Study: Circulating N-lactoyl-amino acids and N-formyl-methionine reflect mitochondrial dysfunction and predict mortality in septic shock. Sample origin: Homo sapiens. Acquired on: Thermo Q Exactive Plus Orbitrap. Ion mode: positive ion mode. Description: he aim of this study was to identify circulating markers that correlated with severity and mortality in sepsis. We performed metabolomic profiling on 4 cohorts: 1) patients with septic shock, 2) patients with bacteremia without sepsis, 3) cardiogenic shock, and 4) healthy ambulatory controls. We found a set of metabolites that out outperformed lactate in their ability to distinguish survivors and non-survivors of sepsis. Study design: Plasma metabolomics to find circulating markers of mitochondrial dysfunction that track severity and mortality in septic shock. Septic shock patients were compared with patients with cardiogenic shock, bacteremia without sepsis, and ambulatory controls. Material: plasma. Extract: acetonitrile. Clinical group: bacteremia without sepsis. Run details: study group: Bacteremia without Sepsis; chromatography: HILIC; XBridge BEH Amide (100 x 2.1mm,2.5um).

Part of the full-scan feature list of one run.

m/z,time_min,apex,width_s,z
247.108,3.69,6.8e5,5,1
442.059,3.69,6.8e5,21,-
147.076,3.69,6.4e5,5,-
395.047,3.69,5.5e5,20,-
707.076,3.69,5.5e5,23,1
287.044,3.69,5.4e5,20,-
450.047,3.69,5.2e5,20,-
552.059,3.69,4.8e5,23,-
283.050,3.69,4.7e5,20,-
389.056,3.69,4.6e5,19,-
136.076,3.69,4.5e5,5,-
554.056,3.69,4.0e5,22,1
466.208,3.69,3.9e5,9,1
503.050,3.69,3.7e5,23,-
553.058,3.69,3.5e5,20,-
721.055,3.69,3.4e5,23,-
181.038,3.69,3.0e5,20,-
319.165,3.69,3.0e5,7,1
551.061,3.69,3.0e5,21,-
79.228,3.69,2.9e5,20,-
266.116,3.69,2.7e5,5,-
550.062,3.69,2.6e5,19,-
495.062,3.69,2.5e5,22,-
79.006,3.69,2.5e5,20,-
605.061,3.69,2.3e5,14,1
79.450,3.69,2.2e5,21,-
660.063,3.69,1.9e5,15,-
171.076,3.69,1.7e5,5,-
445.054,3.69,1.6e5,15,-
397.044,3.69,1.5e5,20,-
658.066,3.69,1.5e5,23,-
232.043,3.69,1.5e5,25,-
289.041,3.69,1.5e5,20,-
447.051,3.69,1.5e5,19,-
101.071,3.69,1.5e5,39,-
113.107,3.69,1.4e5,6,-
304.129,3.69,1.4e5,4,-
452.045,3.69,1.3e5,17,-
230.046,3.69,1.3e5,21,-
341.045,3.69,1.2e5,20,-
609.055,3.69,1.1e5,9,-
202.053,3.69,1.1e5,9,-
505.047,3.69,1.1e5,15,-
78.784,3.69,1.1e5,21,-
603.064,3.69,1.0e5,25,-
205.064,3.69,9.5e4,7,-
656.069,3.69,8.3e4,7,-
139.063,3.69,7.5e4,7,-
419.552,3.69,7.5e4,18,-
113.035,3.69,7.5e4,9,-
88.063,3.69,7.0e4,23,-
365.550,3.69,7.0e4,6,-
311.548,3.69,6.6e4,15,-
332.243,3.69,6.6e4,10,-
111.044,3.69,6.4e4,15,-
664.058,3.69,6.3e4,6,-
549.064,3.69,5.7e4,15,-
312.547,3.69,5.5e4,15,-
71.037,3.69,4.8e4,20,-
394.047,3.69,4.7e4,21,-
500.053,3.69,4.7e4,14,-
714.564,3.69,4.7e4,6,-
196.067,3.69,4.4e4,22,-
79.894,3.69,4.3e4,22,-
79.448,3.69,4.2e4,23,-
715.128,3.69,4.0e4,17,-
119.126,3.69,3.9e4,25,-
367.547,3.69,3.9e4,9,-
551.560,3.69,3.8e4,10,-
471.556,3.69,3.6e4,12,-
595.349,3.69,3.5e4,11,-
74.096,3.71,9.9e5,8,1
144.066,3.71,5.9e5,15,1
127.050,3.71,5.8e5,10,1
114.055,3.71,3.5e5,13,-
159.076,3.71,2.5e5,10,-
76.039,3.71,2.4e5,11,-
224.092,3.71,2.0e5,5,-
302.123,3.71,2.0e5,4,-
124.039,3.71,1.8e5,17,-
662.060,3.71,1.8e5,6,-
456.332,3.71,1.7e5,5,-
208.043,3.71,1.5e5,4,-
271.075,3.71,1.5e5,4,-
128.045,3.71,1.4e5,11,-
872.076,3.71,1.4e5,20,-
874.074,3.71,1.3e5,21,1
98.060,3.71,1.3e5,12,-
158.081,3.71,1.3e5,16,-
337.051,3.71,1.2e5,19,-
100.039,3.71,1.2e5,11,-
418.553,3.71,1.0e5,17,-
90.055,3.71,9.8e4,11,-
118.050,3.71,7.9e4,11,-
604.063,3.71,7.9e4,9,-
166.086,3.71,7.6e4,15,-
651.338,3.71,7.3e4,9,-
271.227,3.71,7.0e4,22,-
140.045,3.71,6.8e4,9,-
192.065,3.71,6.8e4,6,-
